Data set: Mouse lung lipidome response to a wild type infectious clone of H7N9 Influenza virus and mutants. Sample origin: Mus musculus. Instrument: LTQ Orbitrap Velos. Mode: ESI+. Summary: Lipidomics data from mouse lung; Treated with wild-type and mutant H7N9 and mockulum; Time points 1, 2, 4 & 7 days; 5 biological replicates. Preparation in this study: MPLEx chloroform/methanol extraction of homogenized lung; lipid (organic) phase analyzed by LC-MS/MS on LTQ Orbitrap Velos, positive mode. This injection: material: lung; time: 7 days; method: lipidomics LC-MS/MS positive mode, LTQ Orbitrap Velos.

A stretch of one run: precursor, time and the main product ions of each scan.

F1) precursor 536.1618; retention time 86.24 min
Very strong (above 70% of base peak): 281.050 299.061 | Strong (30-70%): 149.044 415.035 | Medium (10-30%): 167.055 221.083 223.062 344.975 359.027 | Weak (below 10%): 239.094 326.964 341.017 417.855 476.869

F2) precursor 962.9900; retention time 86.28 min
Very strong (above 70% of base peak): 905.157 944.963 945.845 | Strong (30-70%): 902.804 | Medium (10-30%): 603.567 754.709 831.578 887.927 888.832 903.725 904.510 906.097 927.138 928.215

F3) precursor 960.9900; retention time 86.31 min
Very strong (above 70% of base peak): 943.974 | Strong (30-70%): 902.826 925.920 942.897 | Medium (10-30%): 756.632 767.327 789.017 844.950 872.929 901.141 | Weak (below 10%): 661.620 757.608 886.899 915.147

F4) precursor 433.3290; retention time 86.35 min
Very strong (above 70% of base peak): 98.984 | Strong (30-70%): 149.023 | Medium (10-30%): 208.952 210.949 | Weak (below 10%): 239.000

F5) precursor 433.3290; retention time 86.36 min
Very strong (above 70% of base peak): 275.078 289.077 320.923 | Strong (30-70%): 127.060 141.055 293.178 307.176 322.900 | Medium (10-30%): 99.055 148.934 318.882 415.328 416.295 | Weak (below 10%): 210.976

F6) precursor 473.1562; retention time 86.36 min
Very strong (above 70% of base peak): 195.035 | Strong (30-70%): 237.082 | Medium (10-30%): 103.075 116.968 296.941 341.155 361.156 417.215 | Weak (below 10%): 123.041 181.084 209.078 255.118 267.119 325.160

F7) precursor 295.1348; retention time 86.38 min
Very strong (above 70% of base peak): 225.042 | Weak (below 10%): 95.085 109.100 116.967 123.080 123.116 149.131 178.972 180.915 195.035 207.031 209.010 227.021 237.108

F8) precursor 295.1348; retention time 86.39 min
Very strong (above 70% of base peak): 206.938 | Strong (30-70%): 237.018 277.170 | Weak (below 10%): 123.002 149.099 157.059 177.090 208.971 221.103 224.963 235.011 249.212 259.218 278.173

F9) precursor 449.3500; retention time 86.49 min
Very strong (above 70% of base peak): 449.357 | Medium (10-30%): 109.100 | Weak (below 10%): 95.085 97.101 100.112 123.080 123.116 137.132 149.022 150.026 163.146 361.302 389.244 431.316

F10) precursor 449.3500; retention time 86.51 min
Very strong (above 70% of base peak): 141.013 290.098 291.114 431.272 | Strong (30-70%): 142.058 289.096 308.150 309.187 389.199 433.062 | Medium (10-30%): 85.103 100.117 391.295 432.284

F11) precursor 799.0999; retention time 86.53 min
Very strong (above 70% of base peak): 739.652 781.745 | Strong (30-70%): 740.595 780.674 | Medium (10-30%): 184.043 429.066 525.604 605.223 657.725 711.684 738.391 741.572 755.657 756.600

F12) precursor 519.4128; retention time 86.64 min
Very strong (above 70% of base peak): 501.476 | Strong (30-70%): 459.374 | Medium (10-30%): 255.087 313.192 387.238 431.429 445.357 457.363 461.377 473.485 474.415 483.475 502.445 | Weak (below 10%): 281.091

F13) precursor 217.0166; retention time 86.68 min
Very strong (above 70% of base peak): 199.086 | Strong (30-70%): 155.090 157.068 158.024 173.053 | Medium (10-30%): 147.094 161.113 175.094 175.912 183.140 185.077 200.073 | Weak (below 10%): 156.135 159.102

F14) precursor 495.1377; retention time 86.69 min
Very strong (above 70% of base peak): 259.064 | Medium (10-30%): 383.139 439.201 | Weak (below 10%): 217.017

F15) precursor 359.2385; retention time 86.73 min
Very strong (above 70% of base peak): 341.270 | Strong (30-70%): 299.129 342.189 | Medium (10-30%): 123.118 137.156 197.236 211.151 271.194 285.269 301.101 313.285 314.320 315.345 317.156

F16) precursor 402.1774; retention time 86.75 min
Very strong (above 70% of base peak): 385.181 | Strong (30-70%): 384.334 | Medium (10-30%): 365.343 366.335 383.341 | Weak (below 10%): 283.319 285.217 295.313 317.163 325.162 328.277 357.218 367.299 369.183

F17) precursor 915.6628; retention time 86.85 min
Very strong (above 70% of base peak): 469.335 | Medium (10-30%): 897.831 | Weak (below 10%): 721.780 769.586 785.622 827.790 830.493 841.716 855.720 857.444 879.808 896.932 898.783

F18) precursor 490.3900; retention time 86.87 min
Very strong (above 70% of base peak): 100.112 | Weak (below 10%): 123.040 132.144 142.812 144.884 174.065 195.035 241.852 247.927 278.201 388.930 389.447 484.007 484.660

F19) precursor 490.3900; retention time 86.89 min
Very strong (above 70% of base peak): 472.331 | Strong (30-70%): 391.231 445.375 473.280 | Medium (10-30%): 402.210 403.318 416.358 427.479 430.159 432.466 448.414 449.998 455.253 481.559

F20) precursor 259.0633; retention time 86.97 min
Very strong (above 70% of base peak): 216.973 241.148 | Strong (30-70%): 156.951 242.118 | Medium (10-30%): 175.130 177.143 199.131 201.108 203.246 213.080 214.813 216.178 227.201 240.208

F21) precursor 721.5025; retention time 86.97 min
Very strong (above 70% of base peak): 184.072 | Medium (10-30%): 185.076 | Weak (below 10%): 123.041 124.999 146.982 181.082 255.113 294.785 375.235 382.131

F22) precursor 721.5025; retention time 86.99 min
Very strong (above 70% of base peak): 661.601 703.602 | Strong (30-70%): 184.076 663.377 702.838 | Medium (10-30%): 459.303 533.515 559.453 591.437 597.710 605.491 617.551 623.584 647.513

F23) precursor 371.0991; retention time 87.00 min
Very strong (above 70% of base peak): 195.035 | Medium (10-30%): 116.968 285.008 | Weak (below 10%): 149.044 151.041 159.014 192.896 266.998 268.948 283.047 301.057 310.995 329.006 355.068

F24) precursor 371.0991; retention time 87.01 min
Very strong (above 70% of base peak): 355.070 | Medium (10-30%): 259.165 328.990 | Weak (below 10%): 128.970 147.018 195.016 241.162 281.051 283.048 311.049 353.186 354.402 355.709

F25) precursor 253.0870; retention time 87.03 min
Very strong (above 70% of base peak): 168.983 | Strong (30-70%): 108.926 | Medium (10-30%): 126.937 132.962 211.030 | Weak (below 10%): 100.112 116.968 150.973 179.067 195.035 195.099 217.158 225.059 227.038

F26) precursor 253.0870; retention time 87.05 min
Very strong (above 70% of base peak): 210.955 | Strong (30-70%): 235.116 | Medium (10-30%): 192.993 195.084 217.095 | Weak (below 10%): 123.097 151.093 168.894 179.136 181.107 197.124 207.129 225.084 236.030

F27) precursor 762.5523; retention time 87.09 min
Very strong (above 70% of base peak): 663.458 | Strong (30-70%): 184.013 | Weak (below 10%): 577.491 607.456 664.232 688.625 701.907 702.718 743.947 744.736 745.654

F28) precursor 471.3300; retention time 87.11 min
Very strong (above 70% of base peak): 453.362 | Strong (30-70%): 270.245 271.210 341.322 383.227 411.262 454.343 | Medium (10-30%): 267.106 281.177 283.151 331.283 339.225 397.233 413.223

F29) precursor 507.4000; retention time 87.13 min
Very strong (above 70% of base peak): 462.426 489.507 | Strong (30-70%): 447.333 | Medium (10-30%): 433.456 448.303 449.302 450.073 461.482 490.448 | Weak (below 10%): 271.236 377.326 407.280 419.376 488.797

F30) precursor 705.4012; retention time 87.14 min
Very strong (above 70% of base peak): 184.072 259.063 | Medium (10-30%): 453.215 469.326 579.356 | Weak (below 10%): 123.041 181.083 195.098 197.076 255.117 284.243 327.078 443.885 566.591

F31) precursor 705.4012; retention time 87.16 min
Very strong (above 70% of base peak): 469.354 | Strong (30-70%): 258.996 | Medium (10-30%): 579.378 645.410 687.590 | Weak (below 10%): 184.029 470.185 501.283 531.576 575.507 617.520 647.631 686.765 688.561

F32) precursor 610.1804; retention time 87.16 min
Very strong (above 70% of base peak): 285.008 355.068 | Strong (30-70%): 149.044 221.083 239.094 281.050 299.060 | Medium (10-30%): 167.054 266.998 283.262 344.974 400.982 418.993 | Weak (below 10%): 415.034

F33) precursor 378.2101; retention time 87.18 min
Very strong (above 70% of base peak): 123.079 360.271 | Strong (30-70%): 97.064 109.101 111.080 139.110 197.177 217.235 218.863 289.250 290.252 320.780 | Medium (10-30%): 191.919 362.447

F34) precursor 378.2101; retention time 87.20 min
Very strong (above 70% of base peak): 360.295 | Strong (30-70%): 361.243 | Medium (10-30%): 97.107 112.985 248.134 304.252 315.232 318.244 319.292 320.238 332.210 333.232 343.268 359.351

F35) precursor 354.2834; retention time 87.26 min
Very strong (above 70% of base peak): 103.057 175.081 | Strong (30-70%): 337.265

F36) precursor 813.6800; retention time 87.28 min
Very strong (above 70% of base peak): 183.979 | Strong (30-70%): 795.764 | Medium (10-30%): 628.645 753.614 | Weak (below 10%): 627.569 673.575 715.698 725.586 728.561 754.643 755.679 756.682 795.019 796.578

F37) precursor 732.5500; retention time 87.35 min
Very strong (above 70% of base peak): 183.960 | Medium (10-30%): 714.678 715.570 | Weak (below 10%): 591.633 672.463 674.571 696.640 714.028

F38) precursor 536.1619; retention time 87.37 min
Very strong (above 70% of base peak): 281.050 299.060 | Strong (30-70%): 149.044 415.034 | Medium (10-30%): 167.054 221.083 341.016 344.974 359.026 | Weak (below 10%): 223.062 239.093 326.964 417.854 476.868

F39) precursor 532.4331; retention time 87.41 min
Very strong (above 70% of base peak): 515.436 | Strong (30-70%): 514.462 | Medium (10-30%): 433.329 472.560 474.342 497.486 | Weak (below 10%): 403.282 443.295 444.417 447.245 458.353 473.420 488.744 490.676

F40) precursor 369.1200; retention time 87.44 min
Very strong (above 70% of base peak): 149.044 | Strong (30-70%): 281.050 299.060 | Medium (10-30%): 167.054 327.077 369.121 | Weak (below 10%): 106.086 123.041 147.065 183.062 209.077 225.042 237.108 295.151

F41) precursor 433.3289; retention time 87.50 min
Very strong (above 70% of base peak): 98.984 | Medium (10-30%): 149.022 208.952 210.949 | Weak (below 10%): 212.945

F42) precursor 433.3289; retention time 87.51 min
Very strong (above 70% of base peak): 275.040 289.046 | Strong (30-70%): 127.039 141.080 320.896 322.891 | Medium (10-30%): 85.055 99.041 148.913 210.880 293.101 307.115 318.913 415.305

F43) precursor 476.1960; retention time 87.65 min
Very strong (above 70% of base peak): 459.175 | Medium (10-30%): 369.107 458.522 | Weak (below 10%): 221.043 295.134 420.219 443.120 457.466

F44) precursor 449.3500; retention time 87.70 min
Very strong (above 70% of base peak): 449.356 | Weak (below 10%): 95.086 97.101 109.101 123.080 123.117 149.023 150.026 151.029 168.114 277.176 361.013 389.227 431.321

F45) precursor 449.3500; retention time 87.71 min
Very strong (above 70% of base peak): 141.039 290.107 291.130 431.351 | Strong (30-70%): 142.055 289.054 309.143 389.361 | Medium (10-30%): 100.128 143.075 308.177 391.335 432.452 433.169

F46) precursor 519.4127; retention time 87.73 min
Very strong (above 70% of base peak): 501.512 | Strong (30-70%): 459.363 | Medium (10-30%): 253.168 255.141 313.185 445.398 461.347 473.522 483.409 502.468 | Weak (below 10%): 327.188 387.241 419.377 431.386

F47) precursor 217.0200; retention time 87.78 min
Very strong (above 70% of base peak): 157.022 199.067 | Strong (30-70%): 155.066 157.958 172.998 176.011 | Medium (10-30%): 159.142 175.146 185.161 189.193 200.157 | Weak (below 10%): 111.126 161.139 174.117

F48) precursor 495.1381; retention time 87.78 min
Very strong (above 70% of base peak): 259.063 | Medium (10-30%): 439.201 | Weak (below 10%): 327.076 383.138

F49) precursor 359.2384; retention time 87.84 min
Very strong (above 70% of base peak): 341.283 | Strong (30-70%): 299.142 342.296 | Medium (10-30%): 123.080 211.074 271.096 285.251 301.247 303.248 313.351 314.266 317.212 323.233 | Weak (below 10%): 315.208

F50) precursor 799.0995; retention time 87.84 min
Very strong (above 70% of base peak): 184.072 | Strong (30-70%): 429.064 | Medium (10-30%): 100.112 146.981 181.082 195.098 314.921 | Weak (below 10%): 139.044 170.209 197.028 302.126 434.848 522.005 790.996

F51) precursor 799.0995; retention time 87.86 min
Very strong (above 70% of base peak): 739.592 781.697 | Strong (30-70%): 740.555 741.629 780.696 | Medium (10-30%): 183.980 524.659 605.229 611.516 657.665 711.079 738.694 755.680 756.686

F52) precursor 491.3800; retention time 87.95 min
Very strong (above 70% of base peak): 473.484 | Strong (30-70%): 431.387 | Medium (10-30%): 403.345 417.229 433.429 435.283 449.951 455.444 474.514 483.038 | Weak (below 10%): 255.181 329.216 391.395 392.427

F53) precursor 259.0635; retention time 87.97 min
Very strong (above 70% of base peak): 217.015 | Strong (30-70%): 241.082 | Medium (10-30%): 157.019 199.229 203.139 227.223 231.203 241.981 | Weak (below 10%): 139.151 160.149 175.146 189.054 201.185 213.154

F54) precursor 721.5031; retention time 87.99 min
Very strong (above 70% of base peak): 184.072 | Medium (10-30%): 185.076 | Weak (below 10%): 91.070 100.111 195.098 202.880 211.093 227.913 239.125 255.116 322.276 434.264 571.140 592.264

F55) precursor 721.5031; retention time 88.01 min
Very strong (above 70% of base peak): 661.587 703.773 | Strong (30-70%): 183.994 702.925 | Medium (10-30%): 477.357 575.462 589.437 597.552 605.143 623.661 633.483 663.555 665.722 704.720

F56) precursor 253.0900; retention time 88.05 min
Very strong (above 70% of base peak): 210.946 | Strong (30-70%): 235.135 | Medium (10-30%): 192.992 195.086 217.150 | Weak (below 10%): 123.056 137.088 150.987 168.980 177.127 179.148 197.108 207.191 225.150

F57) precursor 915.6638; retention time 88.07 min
Very strong (above 70% of base peak): 469.302 | Medium (10-30%): 897.850 | Weak (below 10%): 830.603 841.526 854.936 855.823 857.796 896.979 898.868

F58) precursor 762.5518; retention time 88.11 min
Very strong (above 70% of base peak): 663.511 | Strong (30-70%): 184.029 | Medium (10-30%): 744.672 | Weak (below 10%): 577.601 607.506 621.551 664.503 702.557 704.663 743.769 745.754

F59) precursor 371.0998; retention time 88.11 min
Very strong (above 70% of base peak): 195.035 | Medium (10-30%): 116.967 285.008 | Weak (below 10%): 118.983 149.044 151.041 192.896 266.997 268.948 301.058 310.995 329.006 353.043 355.068

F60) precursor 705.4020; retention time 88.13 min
Very strong (above 70% of base peak): 259.063 | Strong (30-70%): 184.072 | Medium (10-30%): 469.327 579.356 | Weak (below 10%): 95.085 123.041 181.082 185.077 239.085 253.141 255.118 327.076 367.204 453.218

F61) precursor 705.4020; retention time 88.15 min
Very strong (above 70% of base peak): 469.339 | Strong (30-70%): 258.998 | Medium (10-30%): 645.568 687.594 | Weak (below 10%): 183.976 469.984 501.367 573.415 575.447 579.455 631.380 647.438 686.784 688.609

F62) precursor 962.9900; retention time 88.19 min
Very strong (above 70% of base peak): 944.987 945.942 | Strong (30-70%): 902.863 903.690 904.974 927.857 | Medium (10-30%): 646.560 707.688 758.666 769.162 770.708 829.817 878.246 920.580

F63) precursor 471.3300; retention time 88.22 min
Very strong (above 70% of base peak): 453.332 | Strong (30-70%): 271.231 383.224 411.266 413.275 | Medium (10-30%): 209.072 270.197 281.133 311.212 331.174 339.153 397.309 439.304 454.343

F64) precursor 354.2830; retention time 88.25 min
Very strong (above 70% of base peak): 103.049 175.048 | Strong (30-70%): 337.241 | Weak (below 10%): 336.389

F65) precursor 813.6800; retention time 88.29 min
Very strong (above 70% of base peak): 184.030 | Strong (30-70%): 795.707 | Medium (10-30%): 628.572 753.653 | Weak (below 10%): 184.905 627.814 631.104 673.712 725.587 728.555 754.684 755.596 756.640 796.682

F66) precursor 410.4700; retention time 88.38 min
Very strong (above 70% of base peak): 216.931 392.245 | Strong (30-70%): 393.271 | Medium (10-30%): 350.174 351.136 353.168 368.866 | Weak (below 10%): 100.108 123.008 237.120 322.058 325.169 352.169 374.432

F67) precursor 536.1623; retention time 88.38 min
Very strong (above 70% of base peak): 281.050 299.060 | Strong (30-70%): 149.044 415.034 | Medium (10-30%): 167.054 221.083 223.062 341.016 344.974 359.027 | Weak (below 10%): 239.093 326.964 417.855 476.868

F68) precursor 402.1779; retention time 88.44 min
Very strong (above 70% of base peak): 385.160 | Strong (30-70%): 384.414 | Medium (10-30%): 314.161 365.358 366.260 383.376 | Weak (below 10%): 175.123 283.288 325.254 339.314 342.265 345.220 357.334 367.245

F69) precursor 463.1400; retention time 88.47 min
Very strong (above 70% of base peak): 95.085 100.112 109.101 123.116 375.290 | Strong (30-70%): 111.116 140.167 162.206 212.158 360.021 375.206 403.340 445.383

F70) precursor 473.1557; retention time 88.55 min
Very strong (above 70% of base peak): 195.035 | Strong (30-70%): 116.967 | Medium (10-30%): 103.075 123.041 237.081 267.118 296.940 361.154 | Weak (below 10%): 181.083 197.078 209.078 255.119 325.158 417.218

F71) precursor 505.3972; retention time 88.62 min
Very strong (above 70% of base peak): 487.491 | Medium (10-30%): 417.418 431.256 445.235 447.363 459.908 488.436 | Weak (below 10%): 283.152 337.293 343.155 391.357 443.518 469.473 496.983

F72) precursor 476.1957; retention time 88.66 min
Very strong (above 70% of base peak): 459.067 | Strong (30-70%): 369.090 | Weak (below 10%): 221.002 295.133 420.301 443.191 457.652

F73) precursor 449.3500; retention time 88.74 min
Very strong (above 70% of base peak): 449.356 | Weak (below 10%): 95.085 100.111 109.101 123.041 123.116 149.023 150.026 347.215 360.172 361.287 389.228 431.309 431.378

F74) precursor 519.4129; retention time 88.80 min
Very strong (above 70% of base peak): 501.515 519.416 | Strong (30-70%): 459.317 | Medium (10-30%): 255.181 313.222 387.318 420.392 445.378 461.363 483.537 502.358 503.267 | Weak (below 10%): 431.343 460.386

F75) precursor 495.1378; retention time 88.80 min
Very strong (above 70% of base peak): 259.063 | Medium (10-30%): 439.201 | Weak (below 10%): 217.017 327.077 383.139

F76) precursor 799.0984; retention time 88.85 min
Very strong (above 70% of base peak): 184.072 | Medium (10-30%): 100.112 146.981 193.083 429.061 739.560 | Weak (below 10%): 181.082 195.028 201.199 214.890 292.111 304.339 314.924 531.926

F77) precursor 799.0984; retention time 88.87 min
Very strong (above 70% of base peak): 739.648 780.647 781.736 | Strong (30-70%): 740.675 | Medium (10-30%): 184.115 543.552 605.070 657.770 711.756 725.542 737.392 738.753 741.652 755.671

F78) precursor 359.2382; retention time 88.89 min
Very strong (above 70% of base peak): 341.359 | Strong (30-70%): 211.107 271.152 299.203 342.226 | Medium (10-30%): 122.967 137.075 155.034 237.149 285.226 313.346 314.314 315.246 317.080

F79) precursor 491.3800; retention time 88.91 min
Very strong (above 70% of base peak): 473.359 | Strong (30-70%): 431.406 | Medium (10-30%): 403.281 417.268 433.393 474.477 | Weak (below 10%): 329.218 389.376 432.740 435.185 447.349 449.919 455.332 483.000

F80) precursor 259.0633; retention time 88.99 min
Very strong (above 70% of base peak): 217.017 241.183 | Strong (30-70%): 157.018 242.203 | Medium (10-30%): 147.088 159.128 175.139 185.023 199.154 199.860 203.105 205.169 214.190 | Weak (below 10%): 197.175

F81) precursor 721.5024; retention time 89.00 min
Very strong (above 70% of base peak): 184.072 | Medium (10-30%): 185.076 | Weak (below 10%): 97.057 123.041 146.981 159.809 197.071 491.995 511.965 552.362 672.268

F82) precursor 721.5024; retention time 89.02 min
Very strong (above 70% of base peak): 661.500 703.575 | Strong (30-70%): 184.001 623.613 663.590 685.678 702.860 704.721 | Medium (10-30%): 533.447 589.623 591.488 597.577 633.518 647.358

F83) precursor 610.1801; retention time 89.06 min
Very strong (above 70% of base peak): 355.068 | Strong (30-70%): 285.008 | Medium (10-30%): 149.044 221.083 239.094 281.050 283.262 299.060 400.983 | Weak (below 10%): 167.055 266.998 344.975 415.034 418.994

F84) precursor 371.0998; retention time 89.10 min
Very strong (above 70% of base peak): 195.035 | Medium (10-30%): 116.968 285.008 355.068 | Weak (below 10%): 106.086 149.044 151.041 192.897 266.998 268.948 283.047 301.057 310.995 329.006

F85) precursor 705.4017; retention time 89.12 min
Very strong (above 70% of base peak): 259.064 | Strong (30-70%): 184.072 | Medium (10-30%): 469.326 | Weak (below 10%): 123.041 181.083 185.074 195.030 195.098 197.080 253.136 255.118 453.218 550.208 579.358

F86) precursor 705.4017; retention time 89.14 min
Very strong (above 70% of base peak): 469.372 | Strong (30-70%): 259.019 | Medium (10-30%): 645.507 687.698 | Weak (below 10%): 184.021 185.065 517.331 559.491 573.534 575.431 579.558 617.641 631.582 686.972

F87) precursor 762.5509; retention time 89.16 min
Very strong (above 70% of base peak): 663.478 | Strong (30-70%): 183.982 | Weak (below 10%): 577.612 607.387 702.696 703.628 704.718 744.103 744.909 745.742

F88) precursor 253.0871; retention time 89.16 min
Very strong (above 70% of base peak): 168.983 | Strong (30-70%): 108.926 | Medium (10-30%): 126.936 132.962 211.030 | Weak (below 10%): 100.112 109.101 116.967 150.973 179.067 195.035 195.099 225.058 227.038

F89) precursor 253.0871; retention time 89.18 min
Very strong (above 70% of base peak): 210.957 | Strong (30-70%): 235.131 | Medium (10-30%): 168.890 193.020 195.055 217.218 | Weak (below 10%): 123.063 139.146 150.942 179.109 197.179 207.159 225.142 235.984

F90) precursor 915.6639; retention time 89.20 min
Very strong (above 70% of base peak): 469.352 | Weak (below 10%): 769.627 830.773 841.647 855.192 855.963 857.436 897.451 898.143 898.942

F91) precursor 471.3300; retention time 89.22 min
Very strong (above 70% of base peak): 453.376 | Strong (30-70%): 209.088 270.335 271.213 281.102 383.323 397.291 411.286 413.257 454.398 | Medium (10-30%): 283.198 331.177 339.252 341.125
